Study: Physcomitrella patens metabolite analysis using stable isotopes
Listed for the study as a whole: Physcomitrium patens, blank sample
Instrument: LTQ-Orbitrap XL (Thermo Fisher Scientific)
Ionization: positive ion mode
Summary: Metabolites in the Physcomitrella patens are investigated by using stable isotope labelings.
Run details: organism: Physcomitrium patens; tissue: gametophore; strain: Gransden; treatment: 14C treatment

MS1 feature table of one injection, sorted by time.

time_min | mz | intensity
5.73 | 272.873 | 3.2e4
5.73 | 357.025 | 3.1e4
5.73 | 358.029 | 3.1e4
5.76 | 136.051 | 8.5e4
5.76 | 417.046 | 8.4e4
5.76 | 285.119 | 7.7e4
5.76 | 116.034 | 7.0e4
5.76 | 319.069 | 7.0e4
5.76 | 320.073 | 6.3e4
5.76 | 294.938 | 4.4e4
5.76 | 279.130 | 3.2e4
5.76 | 392.915 | 3.0e4
5.79 | 186.036 | 1.2e5
5.79 | 489.100 | 5.9e4
5.79 | 380.986 | 5.0e4
5.79 | 119.107 | 3.9e4
5.79 | 626.036 | 3.5e4
5.79 | 478.963 | 3.1e4
5.82 | 185.032 | 2.4e5
5.82 | 295.152 | 2.1e5
5.82 | 247.058 | 1.0e5
5.82 | 296.156 | 8.3e4
5.82 | 490.103 | 6.1e4
5.82 | 538.195 | 5.5e4
5.82 | 528.059 | 4.7e4
5.82 | 248.061 | 4.6e4
5.82 | 527.055 | 4.4e4
5.82 | 491.106 | 4.1e4
5.82 | 187.039 | 4.0e4
5.82 | 391.123 | 3.8e4
5.82 | 537.192 | 3.6e4
5.82 | 394.130 | 3.5e4
5.82 | 396.950 | 3.4e4
5.82 | 298.973 | 3.4e4
5.82 | 429.079 | 3.4e4
5.82 | 392.126 | 3.3e4
5.82 | 393.127 | 3.3e4
5.82 | 297.159 | 3.2e4
5.85 | 105.110 | 1.0e5
5.85 | 391.182 | 9.4e4
